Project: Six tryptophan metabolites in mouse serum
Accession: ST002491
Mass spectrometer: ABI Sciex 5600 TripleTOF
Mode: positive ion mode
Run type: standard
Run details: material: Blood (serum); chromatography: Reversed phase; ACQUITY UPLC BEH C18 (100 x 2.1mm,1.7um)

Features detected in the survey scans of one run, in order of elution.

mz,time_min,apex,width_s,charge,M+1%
389.2507,12.78,2.4e2,41,-,-
949.6584,12.78,2.2e2,16,-,-
184.9854,12.78,2.1e2,34,-,-
136.1119,12.78,1.6e2,91,-,-
548.2748,12.82,7.7e2,16,-,-
339.1782,12.82,7.0e2,18,-,-
901.5682,12.82,6.1e2,26,-,-
902.4970,12.82,2.1e2,18,-,-
356.2804,12.82,1.8e2,18,-,-
500.2755,12.86,5.7e2,39,-,-
569.3418,12.86,5.2e2,52,-,-
497.3426,12.86,4.8e2,26,-,-
432.2679,12.86,4.1e2,18,-,-
367.2098,12.86,3.0e2,31,-,-
825.5628,12.91,5.2e2,23,-,-
893.5558,12.91,3.8e2,36,-,-
866.5426,12.95,5.8e2,28,-,-
819.5684,12.95,3.4e2,23,-,-
138.9787,12.95,2.5e2,31,-,-
851.5544,12.99,5.8e2,39,-,-
894.5545,12.99,5.4e2,28,-,-
771.6058,12.99,4.4e2,28,-,-
361.2731,12.99,3.5e2,34,-,-
927.5358,12.99,3.4e2,13,-,-
335.1564,12.99,2.7e2,31,-,-
333.2067,12.99,2.7e2,28,-,-
759.6235,13.04,8.4e2,23,-,-
888.5254,13.04,7.9e2,36,-,-
339.1608,13.04,5.7e2,28,-,-
441.2652,13.04,5.0e2,36,-,-
421.2624,13.04,4.1e2,41,-,-
409.2550,13.04,4.1e2,41,-,-
933.5057,13.04,3.5e2,34,-,-
128.9600,13.04,3.1e2,31,-,-
432.7644,13.04,3.1e2,31,-,-
353.2301,13.08,4.4e2,18,-,-
309.2034,13.08,3.4e2,44,-,-
908.5068,13.12,8.3e2,28,-,-
891.5382,13.12,5.7e2,36,-,-
251.1639,13.12,4.8e2,28,-,-
404.7874,13.12,4.3e2,26,-,-
867.5411,13.17,7.1e2,23,1,67
933.5152,13.17,5.5e2,31,-,-
320.1631,13.17,4.2e2,47,-,-
780.5795,13.17,4.1e2,18,-,-
184.9856,13.17,2.8e2,18,-,-
745.5592,13.21,8.2e2,28,-,-
824.6061,13.21,8.2e2,21,-,-
833.6446,13.21,7.7e2,47,-,-
413.7798,13.21,5.1e2,41,-,-
878.5031,13.21,4.4e2,13,-,-
809.0029,13.25,8.8e2,28,-,-
545.3389,13.25,8.5e2,23,-,-
795.5657,13.25,8.2e2,28,-,-
748.6120,13.25,5.0e2,26,-,-
379.2448,13.25,4.5e2,21,-,-
99.9679,13.25,4.4e2,34,-,-
934.5188,13.30,6.6e2,18,-,-
329.2262,13.30,4.6e2,21,-,-
335.2197,13.30,4.5e2,31,-,-
816.8308,13.30,4.1e2,21,-,-
528.3030,13.34,8.8e2,47,-,-
829.0652,13.34,8.1e2,26,-,-
822.0765,13.34,6.0e2,23,-,-
839.6190,13.34,4.9e2,26,-,-
861.6089,13.34,4.6e2,28,-,-
78.9985,13.34,3.4e2,47,-,-
823.1023,13.38,8.4e2,21,-,-
362.1686,13.38,8.3e2,41,-,-
872.5564,13.38,8.0e2,16,-,-
811.1033,13.38,7.4e2,31,-,-
524.2725,13.38,5.9e2,60,-,-
90.5063,13.38,4.6e2,41,-,-
371.3156,13.38,3.2e2,18,-,-
780.5637,13.43,7.6e2,16,-,-
906.5676,13.43,6.7e2,34,-,-
825.6169,13.43,5.7e2,26,-,-
608.3887,13.47,6.3e2,21,-,-
842.0670,13.47,6.1e2,18,-,-
849.5572,13.47,5.5e2,41,-,-
341.1760,13.51,7.4e2,28,-,-
182.9611,13.51,5.4e2,65,-,-
244.1883,13.51,3.5e2,23,-,-
469.1831,13.51,2.9e2,21,-,-
504.3384,13.56,8.7e2,13,-,-
530.3206,13.56,5.7e2,26,-,-
99.9687,13.56,2.8e2,13,-,-
773.6402,13.60,8.8e2,21,-,-
858.5859,13.60,8.4e2,36,-,-
841.0618,13.60,7.3e2,26,-,-
364.1680,13.60,6.7e2,18,-,-
773.6563,13.64,6.4e2,31,-,-
892.5896,13.64,6.0e2,23,-,-
761.6630,13.69,6.1e2,23,-,-
407.7555,13.69,6.0e2,34,-,-
413.7800,13.73,8.4e2,23,-,-
100.9562,13.73,5.0e2,44,-,-
405.2874,13.77,8.0e2,28,-,-
406.3339,13.77,7.2e2,60,-,-
338.1681,13.77,4.8e2,65,-,-
